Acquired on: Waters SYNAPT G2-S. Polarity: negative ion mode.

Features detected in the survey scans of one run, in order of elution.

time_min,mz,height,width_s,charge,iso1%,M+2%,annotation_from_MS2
4.94,194.9052,1.9e3,45,-,-,-,
4.97,229.1549,8.4e2,4,-,-,-,
5.00,172.9914,1.8e3,11,-,-,-,
5.00,258.9154,8.4e2,38,-,-,-,
5.02,644.1436,1.6e3,4,-,-,-,
5.05,281.1111,9.9e3,4,1,12,-,C11H18N2NaO5-
5.05,259.1295,7.0e3,4,1,14,-,C11H19N2O5-
5.05,349.0982,3.4e3,4,1,18,-,
5.05,128.0354,3.1e3,3,-,-,-,
5.05,241.1193,2.0e3,4,1,21,-,
5.05,313.0483,1.6e3,4,-,-,-,
5.05,417.0859,1.2e3,4,-,-,-,
5.08,326.9025,9.5e2,40,-,-,-,
5.12,150.9155,1.2e3,48,-,-,-,
5.12,394.8899,8.3e2,4,-,-,-,
5.13,644.1436,2.0e3,4,1,32,19,
5.13,557.3029,1.2e3,8,-,-,-,
5.13,666.1259,8.3e2,3,-,-,-,
5.13,330.8804,7.9e2,5,-,-,-,
5.20,134.0472,8.0e3,8,-,-,-,
5.20,296.0814,5.2e3,5,1,11,-,
5.20,342.0867,3.3e3,6,-,-,-,C12H16N5O5S-
5.20,329.0295,2.7e3,6,-,-,-,
5.20,396.0057,1.0e3,10,-,-,-,
5.27,582.1878,5.6e3,4,1,28,-,
5.27,309.0939,3.4e3,4,1,7,-,
5.27,604.1695,2.6e3,4,1,32,16,
5.27,275.1068,1.0e3,4,-,-,-,
5.27,553.2345,7.7e2,2,-,-,-,
5.27,277.1217,9.2e2,4,-,-,-,
5.29,158.0820,2.9e3,10,-,-,-,
5.29,843.4902,1.2e3,3,1,43,-,
5.32,226.0692,1.3e3,10,1,17,-,
5.36,220.0646,1.8e3,7,-,-,-,
5.37,138.0560,1.6e3,3,-,-,-,
5.37,272.0144,9.0e2,3,-,-,-,
5.39,469.0271,8.0e2,2,-,-,-,
5.39,333.0514,7.4e3,4,-,-,-,
5.40,311.0696,1.2e3,4,-,-,-,
5.40,182.0279,1.4e4,4,1,10,-,
5.40,401.0383,3.0e3,4,1,19,10,
5.40,334.0548,1.3e3,4,-,-,-,
5.40,204.0096,8.0e2,4,-,-,-,
5.42,307.0931,3.0e3,3,1,20,-,
5.42,886.4583,1.0e3,10,-,-,-,
5.42,329.0744,1.0e3,3,-,-,-,
5.42,637.1840,8.6e2,7,-,-,-,
5.44,251.0965,2.1e3,7,1,20,-,
5.47,281.1066,2.2e3,6,-,-,-,
5.47,217.1091,1.3e3,7,1,16,-,
5.49,442.1462,3.0e3,5,1,26,-,
5.49,464.1282,1.4e3,5,-,-,-,
5.50,348.0858,1.5e3,8,-,-,-,
5.50,273.0332,1.4e3,5,1,14,-,
5.50,242.0486,1.4e3,6,-,-,-,
5.53,172.0977,9.4e2,21,-,-,-,
5.54,694.1254,1.4e3,7,-,-,-,
5.55,212.0019,5.7e3,9,-,-,-,
5.58,319.1386,8.4e2,14,-,-,-,
5.59,440.1309,4.4e3,3,1,19,-,
5.59,462.1121,2.2e3,3,1,26,-,
5.59,484.0933,1.1e3,3,-,-,-,
5.60,178.0508,1.8e3,9,-,-,-,
5.61,196.0435,3.2e3,5,-,-,-,
5.62,275.9998,2.5e4,4,1,10,9,
5.62,181.0199,2.1e3,4,-,-,-,
5.66,557.3027,3.2e3,4,1,28,-,
5.67,501.1287,1.2e3,5,-,-,-,
5.67,459.0667,1.0e3,7,-,-,-,
5.70,260.1496,1.7e3,4,-,-,-,
5.71,437.0847,6.3e3,8,1,21,-,
5.72,958.5251,1.0e3,3,-,-,-,
5.74,304.0602,9.0e2,4,-,-,-,
5.75,182.0278,3.2e3,4,1,12,-,
5.75,487.0940,1.6e3,3,1,22,-,
5.75,277.9958,9.7e2,4,-,-,-,
5.75,196.0436,1.5e3,4,-,-,-,
5.76,308.0974,1.4e3,3,-,-,-,
5.78,384.9332,7.8e2,9,-,-,-,
5.79,658.7707,1.0e3,1,2,90,-,
5.81,303.1453,1.6e3,3,1,27,-,
5.81,325.1267,1.4e3,3,-,-,-,
5.83,188.0927,2.8e3,6,1,9,-,
5.87,490.1304,1.1e3,13,-,-,-,
5.87,212.0019,1.0e3,11,-,-,-,
5.87,292.1217,1.4e3,3,-,-,-,
5.99,408.0890,2.3e4,4,1,16,9,
5.99,430.0711,1.0e4,4,1,14,10,
5.99,498.0580,2.8e3,5,1,22,-,
5.99,470.1412,1.5e3,4,1,16,-,
5.99,566.0440,1.0e3,4,-,-,-,
6.00,886.4585,2.6e3,3,1,44,-,
6.01,829.1127,9.3e2,14,1,41,-,
6.02,784.1457,2.7e4,19,-,-,-,
6.02,806.1271,8.3e3,20,1,36,11,
6.02,896.0952,1.4e3,19,-,-,-,
6.02,528.0515,1.2e3,8,-,-,-,
6.02,501.2659,9.2e2,3,-,-,-,
6.02,617.1338,8.8e2,4,-,-,-,
6.02,786.1512,2.4e3,17,1,23,-,
